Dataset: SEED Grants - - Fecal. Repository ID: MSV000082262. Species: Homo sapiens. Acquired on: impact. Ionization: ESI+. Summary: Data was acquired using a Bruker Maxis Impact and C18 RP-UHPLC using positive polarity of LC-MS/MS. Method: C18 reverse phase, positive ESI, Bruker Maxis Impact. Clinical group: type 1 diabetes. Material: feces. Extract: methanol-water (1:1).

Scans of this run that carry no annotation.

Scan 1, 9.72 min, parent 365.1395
m/z 365.1409 ... 100; 90.9772 ... 76; 158.9652 ... 31; 226.9533 ... 19; 184.8923 ... 6; 222.9112 ... 5; 363.2129 ... 5.

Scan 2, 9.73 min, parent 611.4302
m/z 611.4311 ... 100; 173.1575 ... 1.

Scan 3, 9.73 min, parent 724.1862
m/z 438.2930 ... 100; 380.2459 ... 57; 389.2507 ... 56; 679.4659 ... 52; 409.2717 ... 51; 467.3144 ... 49; 496.3360 ... 49; 525.3599 ... 47; 505.3414 ... 40; 467.8159 ... 40.

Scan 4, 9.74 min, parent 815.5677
m/z 815.5698 ... 100; 621.4218 ... 1; 812.5546 ... 1; 787.0581 ... 1; 786.5468 ... 1; 813.0486 ... 1; 505.3365 ... 1; 678.6149 ... 1; 226.9541 ... 1; 813.5912 ... 1.

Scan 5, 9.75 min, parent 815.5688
m/z 815.5685 ... 100; 812.5690 ... 1; 563.3808 ... 1; 621.4308 ... 1; 447.2950 ... 1; 679.4701 ... 1; 389.2538 ... 1; 117.0928 ... 1; 186.1249 ... 1; 175.1346 ... 1.

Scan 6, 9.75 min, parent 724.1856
m/z 438.2899 ... 100; 496.3391 ... 77; 409.2707 ... 73; 467.3089 ... 62; 447.2999 ... 59; 505.3424 ... 52; 313.2037 ... 52; 679.4612 ... 49; 554.3734 ... 47; 525.3515 ... 47.

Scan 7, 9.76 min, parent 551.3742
m/z 551.3746 ... 100; 338.1165 ... 6; 337.1079 ... 4; 158.9731 ... 3.

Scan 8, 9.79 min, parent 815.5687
m/z 815.5684 ... 100; 389.2553 ... 1; 505.3432 ... 1; 447.2979 ... 1; 337.1097 ... 1; 621.4247 ... 1; 175.1345 ... 1; 563.3768 ... 1; 117.0911 ... 1; 157.1063 ... 1.

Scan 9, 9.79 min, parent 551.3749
m/z 551.3757 ... 100; 338.1089 ... 3; 322.8677 ... 3; 337.1077 ... 3; 447.2894 ... 2; 505.3438 ... 2; 548.3562 ... 2; 548.3972 ... 2; 549.4938 ... 2; 549.2785 ... 2.

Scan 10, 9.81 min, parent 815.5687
m/z 815.5684 ... 100; 447.2956 ... 1; 505.3386 ... 1; 337.1098 ... 1; 621.4225 ... 1; 389.2547 ... 1; 679.4636 ... 1; 563.3815 ... 1; 737.5079 ... 1; 186.1271 ... 1.

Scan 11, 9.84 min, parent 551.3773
m/z 551.3769 ... 100; 337.1088 ... 2; 549.8735 ... 2; 338.1089 ... 2; 389.2516 ... 2; 447.2957 ... 1; 549.3848 ... 1; 505.3642 ... 1; 546.5026 ... 1; 390.8681 ... 1.

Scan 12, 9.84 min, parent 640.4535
m/z 640.4507 ... 100; 226.9536 ... 3; 637.4457 ... 2; 637.5465 ... 2; 390.8593 ... 2; 322.8651 ... 2; 636.9387 ... 1; 637.2060 ... 1; 240.9162 ... 1; 611.4293 ... 1.

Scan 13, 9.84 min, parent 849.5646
m/z 815.5699 ... 100; 816.0724 ... 97; 816.5722 ... 56; 817.0751 ... 20; 817.5771 ... 6; 814.5646 ... 5; 815.0555 ... 2.

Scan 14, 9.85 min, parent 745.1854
m/z 745.1874 ... 100; 725.8405 ... 44; 725.5075 ... 36; 726.1749 ... 19; 726.5042 ... 11; 226.9520 ... 5; 726.8459 ... 5; 678.6014 ... 4; 742.5997 ... 4; 741.5878 ... 4.

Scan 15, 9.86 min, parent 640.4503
m/z 640.4510 ... 100; 637.4449 ... 1; 390.8638 ... 1; 637.5416 ... 1; 638.4587 ... 1; 226.9528 ... 1; 158.9720 ... 1; 637.3558 ... 1; 430.8494 ... 1; 90.9774 ... 1.

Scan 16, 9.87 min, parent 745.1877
m/z 745.1882 ... 100; 725.5051 ... 33; 725.8398 ... 31; 726.1721 ... 23; 726.5067 ... 8; 742.6089 ... 3; 743.2601 ... 3; 741.5902 ... 3; 726.8539 ... 3; 467.3065 ... 2.

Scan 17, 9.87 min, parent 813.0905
m/z 621.4258 ... 100; 447.2986 ... 99; 563.3808 ... 86; 679.4654 ... 86; 505.3359 ... 77; 389.2552 ... 63; 117.0910 ... 61; 175.1338 ... 61; 737.5092 ... 51; 186.1254 ... 49.

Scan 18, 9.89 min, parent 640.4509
m/z 640.4517 ... 100; 637.4454 ... 1; 158.9645 ... 1.

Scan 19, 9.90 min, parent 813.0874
m/z 563.3811 ... 100; 679.4669 ... 80; 505.3380 ... 79; 737.5082 ... 72; 621.4235 ... 72; 389.2541 ... 69; 809.5712 ... 53; 186.1279 ... 52; 447.2978 ... 51; 175.1346 ... 49.

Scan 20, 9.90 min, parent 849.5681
m/z 815.5682 ... 100; 816.0706 ... 91; 816.5728 ... 45; 817.0701 ... 24; 845.5901 ... 22; 846.0948 ... 19; 817.5790 ... 8; 846.5994 ... 8; 803.2147 ... 4; 847.1011 ... 4.

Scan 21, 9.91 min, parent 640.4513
m/z 640.4515 ... 100; 173.1549 ... 1.

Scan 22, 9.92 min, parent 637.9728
m/z 226.9539 ... 100; 158.9659 ... 55; 90.9775 ... 23; 173.1520 ... 9; 635.4364 ... 8; 634.7705 ... 7; 211.0964 ... 7; 227.9589 ... 6; 390.8549 ... 6; 283.2725 ... 6.

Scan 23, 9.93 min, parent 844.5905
m/z 844.5892 ... 100; 815.5698 ... 11; 841.9275 ... 8; 816.0710 ... 7; 841.5819 ... 6; 842.2612 ... 6; 842.5922 ... 5; 816.5752 ... 3; 842.9295 ... 3; 226.9551 ... 2.

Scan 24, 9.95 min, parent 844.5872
m/z 844.5888 ... 100; 841.9211 ... 5; 815.5691 ... 3; 841.5892 ... 3; 842.2556 ... 3; 842.6000 ... 2; 816.0814 ... 2; 621.4230 ... 1; 447.2969 ... 1; 233.1774 ... 1.

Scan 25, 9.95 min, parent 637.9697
m/z 226.9538 ... 100; 158.9650 ... 48; 90.9762 ... 26; 173.1551 ... 14; 227.9562 ... 9; 390.8536 ... 8; 115.1112 ... 7; 636.4094 ... 7; 635.1052 ... 6; 362.9286 ... 6.

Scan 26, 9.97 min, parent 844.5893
m/z 844.5892 ... 100; 842.2612 ... 2; 841.9210 ... 2; 841.5928 ... 2; 842.5894 ... 1; 505.3367 ... 1; 447.2995 ... 1; 563.3813 ... 1; 737.5029 ... 1; 117.0919 ... 1.

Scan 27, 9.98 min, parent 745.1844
m/z 745.1855 ... 100; 725.5042 ... 7; 725.8367 ... 7; 726.1719 ... 3; 438.2922 ... 2; 467.3154 ... 2; 726.5048 ... 2; 525.3555 ... 2; 226.9514 ... 2; 447.2990 ... 2.

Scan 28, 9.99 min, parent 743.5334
m/z 725.8364 ... 100; 725.5029 ... 72; 726.1716 ... 63; 467.3123 ... 41; 409.2697 ... 32; 438.2883 ... 28; 439.2959 ... 24; 741.8310 ... 23; 496.3320 ... 23; 741.5001 ... 22.

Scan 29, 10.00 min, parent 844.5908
m/z 844.5901 ... 100; 841.9215 ... 1; 842.2558 ... 1; 447.2962 ... 1; 505.3384 ... 1; 841.5930 ... 1; 117.0922 ... 1; 621.4222 ... 1; 563.3776 ... 1; 389.2565 ... 1.

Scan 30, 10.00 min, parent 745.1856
m/z 745.1868 ... 100; 725.5081 ... 5; 725.8416 ... 5; 726.1755 ... 3; 726.5032 ... 2; 467.3132 ... 2; 438.2884 ... 2; 525.3549 ... 2; 679.4636 ... 2; 226.9530 ... 1.

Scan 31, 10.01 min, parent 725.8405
m/z 725.8388 ... 100; 679.4653 ... 2; 226.9542 ... 2; 723.4895 ... 2; 380.2487 ... 2; 438.2907 ... 2; 723.2299 ... 1; 467.3082 ... 1; 467.8155 ... 1; 389.2548 ... 1.

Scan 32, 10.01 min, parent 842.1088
m/z 226.9549 ... 100; 563.3799 ... 72; 621.4243 ... 59; 679.4630 ... 59; 447.2964 ... 57; 505.3387 ... 56; 795.5446 ... 40; 737.5114 ... 39; 839.5864 ... 39; 389.2552 ... 39.

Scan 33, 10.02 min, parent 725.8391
m/z 725.8389 ... 100; 226.9510 ... 2; 216.9231 ... 2; 157.1069 ... 1; 621.4230 ... 1; 438.2965 ... 1; 447.3033 ... 1; 496.8405 ... 1; 723.9949 ... 1; 496.3409 ... 1.

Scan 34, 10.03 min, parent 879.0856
m/z 844.5907 ... 100; 845.0917 ... 77; 845.5953 ... 45; 846.0968 ... 16; 846.5941 ... 7; 843.5802 ... 3; 226.9544 ... 2.

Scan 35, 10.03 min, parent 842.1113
m/z 447.2972 ... 100; 226.9533 ... 98; 505.3414 ... 91; 563.3800 ... 82; 621.4279 ... 74; 679.4628 ... 72; 389.2513 ... 68; 175.1344 ... 54; 737.5074 ... 52; 362.9302 ... 51.

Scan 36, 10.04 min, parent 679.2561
m/z 365.1393 ... 100; 337.1059 ... 59; 366.1404 ... 29; 338.1119 ... 11; 677.4679 ... 8; 226.9541 ... 6; 367.1453 ... 5; 158.9649 ... 3; 270.9837 ... 3; 135.0047 ... 2.

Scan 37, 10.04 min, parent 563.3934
m/z 226.9544 ... 100; 158.9664 ... 58; 90.9776 ... 27; 447.2980 ... 17; 561.3979 ... 15; 389.2547 ... 9; 438.2994 ... 7; 409.2715 ... 7; 438.7976 ... 6; 294.9351 ... 6.

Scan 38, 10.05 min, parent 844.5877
m/z 844.5889 ... 100; 505.3372 ... 1; 447.2938 ... 1; 563.3793 ... 1; 679.4675 ... 1; 389.2540 ... 1; 621.4207 ... 1; 117.0916 ... 1; 841.9221 ... 1; 841.5902 ... 1.

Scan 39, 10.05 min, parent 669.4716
m/z 669.4728 ... 100; 226.9520 ... 7; 666.2069 ... 4; 666.4552 ... 3; 666.7113 ... 3; 158.9664 ... 2; 665.9606 ... 2; 90.9752 ... 1; 666.9597 ... 1; 173.1539 ... 1.

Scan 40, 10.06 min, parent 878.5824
m/z 844.5890 ... 100; 845.0911 ... 95; 845.5922 ... 50; 846.0942 ... 20; 846.5950 ... 6; 843.5862 ... 3; 844.0830 ... 2.

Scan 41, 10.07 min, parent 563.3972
m/z 226.9532 ... 100; 158.9655 ... 61; 90.9774 ... 16; 561.4020 ... 12; 389.2575 ... 12; 561.3700 ... 8; 448.3047 ... 8; 467.3177 ... 8; 561.0430 ... 8; 157.1207 ... 6.

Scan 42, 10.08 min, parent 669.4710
m/z 669.4716 ... 100; 226.9527 ... 3; 666.4641 ... 2; 666.2146 ... 2; 158.9637 ... 2; 665.9586 ... 1; 265.9629 ... 1; 667.7776 ... 1; 667.4659 ... 1; 129.9882 ... 1.

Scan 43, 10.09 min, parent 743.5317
m/z 725.8372 ... 100; 226.9522 ... 92; 467.3099 ... 76; 447.2965 ... 74; 496.3333 ... 71; 380.2499 ... 70; 725.5060 ... 68; 554.8790 ... 67; 496.8414 ... 66; 409.2733 ... 65.

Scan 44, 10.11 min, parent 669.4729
m/z 669.4723 ... 100; 226.9528 ... 2; 666.4647 ... 1; 158.9664 ... 1; 666.7217 ... 1; 666.2151 ... 1; 667.4532 ... 1; 665.9675 ... 1; 173.1562 ... 1; 90.9777 ... 1.

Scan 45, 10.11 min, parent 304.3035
m/z 304.3032 ... 100; 80.0509 ... 13.

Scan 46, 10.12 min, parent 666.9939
m/z 663.4768 ... 100; 664.4773 ... 85; 226.9543 ... 77; 173.1543 ... 45; 158.9634 ... 34; 665.4651 ... 24; 666.9872 ... 22; 90.9771 ... 15.

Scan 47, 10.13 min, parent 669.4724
m/z 669.4734 ... 100; 226.9524 ... 2; 666.4618 ... 1; 666.2096 ... 1; 173.1566 ... 1; 665.9573 ... 1.

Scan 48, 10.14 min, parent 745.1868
m/z 745.1868 ... 100; 467.3141 ... 1; 438.2965 ... 1; 409.2708 ... 1; 737.5114 ... 1; 525.3574 ... 1; 496.3325 ... 1; 725.8377 ... 1; 505.3386 ... 1; 679.4653 ... 1.

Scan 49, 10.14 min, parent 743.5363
m/z 438.2933 ... 100; 496.3381 ... 91; 467.3134 ... 79; 525.3530 ... 68; 409.2751 ... 66; 554.3790 ... 65; 226.9542 ... 63; 725.8441 ... 61; 438.7970 ... 60; 737.5079 ... 59.

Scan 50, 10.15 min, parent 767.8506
m/z 745.1878 ... 100; 744.8517 ... 93; 745.5212 ... 70; 745.8545 ... 36; 226.9540 ... 21; 746.1889 ... 13; 746.5252 ... 8; 765.0296 ... 7; 764.5305 ... 7; 764.7809 ... 6.

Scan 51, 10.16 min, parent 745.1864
m/z 745.1859 ... 100; 409.2696 ... 1; 496.3366 ... 1; 438.2949 ... 1; 467.3108 ... 1; 525.3553 ... 1; 467.8189 ... 1; 505.3438 ... 1; 525.8578 ... 1; 389.2556 ... 1.

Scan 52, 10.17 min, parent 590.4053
m/z 590.4062 ... 100; 587.5566 ... 5; 588.5543 ... 4; 389.2560 ... 2; 142.9387 ... 2; 252.8803 ... 1; 447.2990 ... 1; 216.9249 ... 1; 587.4810 ... 1; 226.9579 ... 1.

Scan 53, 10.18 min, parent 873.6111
m/z 873.6110 ... 100; 871.5896 ... 2; 621.4199 ... 1; 845.0930 ... 1; 844.5940 ... 1; 226.9531 ... 1; 447.2938 ... 1; 389.2531 ... 1; 117.0937 ... 1; 505.3456 ... 1.

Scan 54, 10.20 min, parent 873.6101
m/z 873.6108 ... 100; 871.5837 ... 1; 505.3366 ... 1; 389.2531 ... 1; 226.9550 ... 1; 621.4163 ... 1; 186.1274 ... 1; 563.3832 ... 1; 175.1354 ... 1; 447.2957 ... 1.

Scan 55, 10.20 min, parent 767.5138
m/z 745.1862 ... 100; 744.8505 ... 75; 745.5204 ... 66; 745.8554 ... 33; 746.1910 ... 18; 226.9524 ... 16; 764.7756 ... 6; 746.5252 ... 6; 765.0289 ... 5; 764.5333 ... 4.

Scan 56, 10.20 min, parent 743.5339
m/z 467.3149 ... 100; 409.2715 ... 92; 525.3541 ... 79; 496.3367 ... 78; 438.2927 ... 71; 447.2947 ... 68; 737.5096 ... 66; 226.9546 ... 60; 380.2498 ... 56; 583.3969 ... 55.

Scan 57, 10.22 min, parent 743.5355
m/z 496.3321 ... 100; 438.2941 ... 93; 409.2721 ... 90; 467.3108 ... 77; 389.2556 ... 75; 525.8583 ... 65; 226.9542 ... 64; 525.3536 ... 62; 447.2952 ... 61; 467.8149 ... 58.

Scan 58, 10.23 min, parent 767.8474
m/z 744.8516 ... 100; 745.1865 ... 99; 745.5205 ... 69; 745.8534 ... 33; 746.1910 ... 17; 226.9541 ... 15; 746.5229 ... 7; 764.7820 ... 6; 765.0252 ... 6; 765.5161 ... 5.

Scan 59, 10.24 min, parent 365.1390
m/z 365.1390 ... 100; 90.9770 ... 65; 158.9661 ... 51; 226.9529 ... 25; 243.1005 ... 7; 184.8891 ... 4; 162.0536 ... 4; 161.0182 ... 4.

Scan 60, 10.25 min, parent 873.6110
m/z 873.6099 ... 100; 563.3840 ... 1; 447.2954 ... 1; 505.3347 ... 1; 679.4673 ... 1; 795.5527 ... 1; 737.5063 ... 1; 621.4236 ... 1.

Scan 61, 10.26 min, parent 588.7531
m/z 505.3440 ... 100; 447.2956 ... 85; 563.3881 ... 78; 389.2551 ... 66; 216.9267 ... 61; 438.2873 ... 56; 467.8129 ... 49; 409.2729 ... 49; 157.1049 ... 47; 371.2396 ... 47.

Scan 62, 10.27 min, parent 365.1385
m/z 365.1383 ... 100; 90.9770 ... 72; 158.9663 ... 54; 226.9526 ... 20; 163.0767 ... 4; 161.0210 ... 4; 129.9881 ... 4.

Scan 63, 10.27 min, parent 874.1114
m/z 874.1118 ... 100; 872.6025 ... 3; 621.4230 ... 1; 505.3371 ... 1; 737.5051 ... 1; 563.3778 ... 1; 679.4651 ... 1; 447.2947 ... 1.

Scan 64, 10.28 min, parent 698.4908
m/z 698.4932 ... 100; 226.9531 ... 14; 158.9659 ... 5; 695.4785 ... 4; 362.9316 ... 3; 695.2413 ... 3; 695.1407 ... 1; 173.1582 ... 1; 115.1132 ... 1; 695.7388 ... 1.

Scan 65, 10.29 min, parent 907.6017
m/z 873.6088 ... 100; 874.1109 ... 90; 874.6130 ... 55; 875.1108 ... 27; 226.9539 ... 11; 875.6154 ... 6; 430.9134 ... 5; 362.9275 ... 3; 876.1183 ... 3; 903.6447 ... 2.

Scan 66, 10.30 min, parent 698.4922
m/z 698.4918 ... 100; 226.9529 ... 7; 695.4875 ... 2; 158.9668 ... 2; 695.2365 ... 1; 362.9222 ... 1; 173.1543 ... 1; 694.9867 ... 1; 695.7325 ... 1; 695.9809 ... 1.

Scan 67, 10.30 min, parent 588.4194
m/z 447.2951 ... 100; 389.2531 ... 57; 380.2474 ... 47; 371.2367 ... 44; 90.9778 ... 42; 505.3430 ... 41; 585.8746 ... 40; 563.3832 ... 35; 467.3080 ... 30; 117.0930 ... 30.

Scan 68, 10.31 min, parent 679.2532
m/z 365.1391 ... 100; 337.1080 ... 45; 366.1428 ... 30; 338.1081 ... 14; 677.5046 ... 11; 226.9538 ... 9; 367.1424 ... 6; 270.9798 ... 4; 135.0052 ... 4; 216.9240 ... 3.

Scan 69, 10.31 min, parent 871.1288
m/z 621.4216 ... 100; 563.3774 ... 81; 447.2965 ... 80; 679.4621 ... 78; 737.5074 ... 75; 505.3351 ... 71; 186.1265 ... 62; 117.0921 ... 60; 157.1056 ... 57; 226.9530 ... 56.

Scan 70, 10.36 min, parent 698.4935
m/z 698.4924 ... 100; 226.9528 ... 4; 158.9661 ... 1; 173.1543 ... 1; 695.2361 ... 1; 695.4782 ... 1; 362.9287 ... 1.

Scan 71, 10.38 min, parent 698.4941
m/z 698.4943 ... 100; 226.9541 ... 4; 158.9661 ... 2; 695.4788 ... 1; 695.2309 ... 1; 362.9295 ... 1; 90.9769 ... 1; 115.1124 ... 1; 694.9854 ... 1; 135.0040 ... 1.

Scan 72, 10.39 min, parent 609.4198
m/z 609.4180 ... 100; 283.2630 ... 2; 226.9534 ... 2; 135.0033 ... 2; 337.1093 ... 2; 590.0636 ... 2; 590.4084 ... 2; 607.5321 ... 2; 158.9641 ... 2; 270.9820 ... 1.

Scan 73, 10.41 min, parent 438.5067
m/z 438.5066 ... 100; 214.2557 ... 2; 186.2242 ... 1.

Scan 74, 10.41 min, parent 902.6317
m/z 902.6318 ... 100; 226.9535 ... 2; 873.6003 ... 2; 899.9724 ... 1; 362.9261 ... 1; 900.3063 ... 1; 899.6364 ... 1; 679.4623 ... 1; 900.6345 ... 1; 563.3849 ... 1.

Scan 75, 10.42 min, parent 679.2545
m/z 365.1386 ... 100; 337.1074 ... 42; 366.1427 ... 19; 338.1121 ... 11; 226.9542 ... 6; 677.5020 ... 5; 158.9666 ... 5; 216.9256 ... 4; 367.1455 ... 3; 676.4738 ... 3.

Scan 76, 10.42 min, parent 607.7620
m/z 265.9660 ... 100; 226.9535 ... 95; 129.9889 ... 63; 447.2932 ... 61; 605.4275 ... 59; 158.9674 ... 42; 283.2628 ... 42; 409.2698 ... 41; 505.3353 ... 39; 380.2509 ... 37.

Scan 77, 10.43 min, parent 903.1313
m/z 903.1326 ... 100; 901.6212 ... 4; 226.9522 ... 2; 899.9630 ... 1; 447.2957 ... 1; 900.2924 ... 1; 505.3366 ... 1; 900.6310 ... 1; 899.6337 ... 1; 621.4197 ... 1.

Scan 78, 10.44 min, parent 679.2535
m/z 365.1378 ... 100; 337.1068 ... 47; 366.1415 ... 29; 338.1099 ... 12; 226.9534 ... 6; 158.9652 ... 5; 367.1446 ... 4; 677.4782 ... 4; 135.0007 ... 4; 270.9805 ... 3.

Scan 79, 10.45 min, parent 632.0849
m/z 226.9541 ... 100; 609.7530 ... 91; 609.4164 ... 84; 610.0842 ... 68; 158.9652 ... 36; 610.4206 ... 34; 90.9765 ... 14; 608.7485 ... 8; 610.7584 ... 7; 609.0763 ... 6.

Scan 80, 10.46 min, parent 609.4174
m/z 609.4182 ... 100; 563.3832 ... 1; 447.2943 ... 1; 505.3390 ... 1.

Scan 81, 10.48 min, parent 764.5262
m/z 745.1856 ... 100; 744.8510 ... 93; 745.5199 ... 53; 764.5327 ... 41; 745.8568 ... 30; 746.1879 ... 11; 226.9535 ... 9; 727.5136 ... 5; 746.5180 ... 4; 216.9251 ... 4.

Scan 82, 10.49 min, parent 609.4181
m/z 609.4179 ... 100; 447.2957 ... 1; 505.3365 ... 1.

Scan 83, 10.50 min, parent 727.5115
m/z 727.5139 ... 100; 725.8356 ... 5; 226.9519 ... 4; 725.5034 ... 3; 710.4868 ... 2; 724.4670 ... 2; 265.9655 ... 1; 216.9207 ... 1; 725.5853 ... 1; 157.1256 ... 1.

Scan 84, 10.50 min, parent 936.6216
m/z 903.1323 ... 100; 902.6314 ... 90; 903.6346 ... 47; 904.1343 ... 24; 904.6388 ... 8; 226.9523 ... 6; 905.1345 ... 3; 902.1280 ... 3.

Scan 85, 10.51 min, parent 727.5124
m/z 727.5136 ... 100; 226.9532 ... 3; 725.5089 ... 2; 725.8376 ... 2; 216.9228 ... 1; 725.1522 ... 1; 724.4977 ... 1; 90.9776 ... 1; 724.2615 ... 1; 173.1538 ... 1.

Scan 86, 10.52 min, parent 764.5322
m/z 745.1862 ... 100; 744.8510 ... 86; 764.5336 ... 73; 745.5187 ... 65; 745.8560 ... 25; 727.5158 ... 20; 226.9520 ... 13; 728.0117 ... 13; 746.1876 ... 13; 728.5137 ... 7.

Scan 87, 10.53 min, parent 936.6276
m/z 903.1310 ... 100; 902.6337 ... 98; 903.6317 ... 67; 904.1357 ... 29; 904.6339 ... 11; 226.9514 ... 5; 932.6507 ... 3; 903.5484 ... 3; 362.9304 ... 2; 903.3857 ... 2.

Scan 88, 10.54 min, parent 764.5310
m/z 745.1860 ... 100; 764.5346 ... 91; 744.8513 ... 75; 745.5205 ... 58; 745.8540 ... 24; 727.5104 ... 22; 728.0147 ... 15; 226.9536 ... 11; 746.1902 ... 11; 728.5166 ... 10.

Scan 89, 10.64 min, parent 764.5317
m/z 764.5336 ... 100; 745.1821 ... 20; 744.8510 ... 15; 745.5215 ... 11; 745.8525 ... 6; 226.9534 ... 5; 727.5139 ... 5; 728.0123 ... 4; 728.5189 ... 2; 216.9254 ... 2.

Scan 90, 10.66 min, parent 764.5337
m/z 764.5312 ... 100; 745.1858 ... 17; 744.8508 ... 14; 745.5218 ... 7; 745.8551 ... 6; 727.5148 ... 4; 226.9532 ... 4; 728.0151 ... 3; 218.9218 ... 2; 216.9229 ... 2.

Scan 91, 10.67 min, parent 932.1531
m/z 932.1537 ... 100; 930.6460 ... 4; 226.9516 ... 3; 903.1301 ... 1; 795.5598 ... 1; 902.6369 ... 1; 175.1332 ... 1; 157.1264 ... 1; 505.3366 ... 1; 265.9603 ... 1.

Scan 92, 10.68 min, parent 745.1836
m/z 745.1842 ... 100; 226.9530 ... 4; 265.9648 ... 2; 742.7631 ... 2; 742.9978 ... 2; 743.2632 ... 2; 742.5127 ... 1; 438.2902 ... 1; 743.5119 ... 1; 270.9813 ... 1.

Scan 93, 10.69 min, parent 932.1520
m/z 932.1537 ... 100; 930.6475 ... 2; 186.1263 ... 1; 679.4724 ... 1; 389.2542 ... 1; 903.1247 ... 1; 226.9561 ... 1; 737.4987 ... 1; 563.3738 ... 1; 447.2917 ... 1.

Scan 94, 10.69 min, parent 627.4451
m/z 226.9541 ... 100; 216.9227 ... 74; 447.2939 ... 50; 505.3375 ... 47; 158.9649 ... 41; 438.2917 ... 39; 389.2552 ... 36; 90.9770 ... 31; 622.4208 ... 25; 525.3505 ... 25.

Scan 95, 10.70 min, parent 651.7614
m/z 337.1071 ... 100; 629.0993 ... 52; 628.7648 ... 46; 629.4362 ... 34; 338.1112 ... 20; 629.7708 ... 15; 630.1022 ... 6; 226.9537 ... 4; 649.6348 ... 4; 339.1170 ... 3.

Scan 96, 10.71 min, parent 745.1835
m/z 745.1840 ... 100; 265.9645 ... 5; 226.9519 ... 5; 742.7626 ... 4; 743.2657 ... 3; 743.0169 ... 2; 743.5151 ... 2; 438.2910 ... 2; 158.9657 ... 2; 742.5043 ... 1.

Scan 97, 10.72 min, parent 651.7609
m/z 337.1064 ... 100; 629.1013 ... 72; 628.7651 ... 63; 629.4336 ... 44; 629.7682 ... 20; 338.1090 ... 19; 630.0971 ... 7; 649.6417 ... 5; 226.9524 ... 4; 339.1152 ... 3.

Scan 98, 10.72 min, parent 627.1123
m/z 226.9523 ... 100; 216.9227 ... 57; 621.4183 ... 50; 447.2978 ... 38; 389.2564 ... 31; 380.2454 ... 29; 505.3402 ... 29; 563.3795 ... 29; 467.3123 ... 28; 158.9647 ... 27.

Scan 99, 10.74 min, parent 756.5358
m/z 756.5341 ... 100; 754.0219 ... 11; 753.7719 ... 10; 753.5212 ... 9; 754.5219 ... 9; 226.9521 ... 8; 754.2730 ... 6; 496.3318 ... 6; 409.2649 ... 5; 216.9254 ... 5.

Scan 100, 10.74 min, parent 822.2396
m/z 822.2404 ... 100; 764.5254 ... 11; 226.9546 ... 11; 764.1954 ... 7; 765.2065 ... 5; 467.3089 ... 5; 764.8728 ... 5; 496.3369 ... 4; 819.2148 ... 3; 801.5498 ... 3.
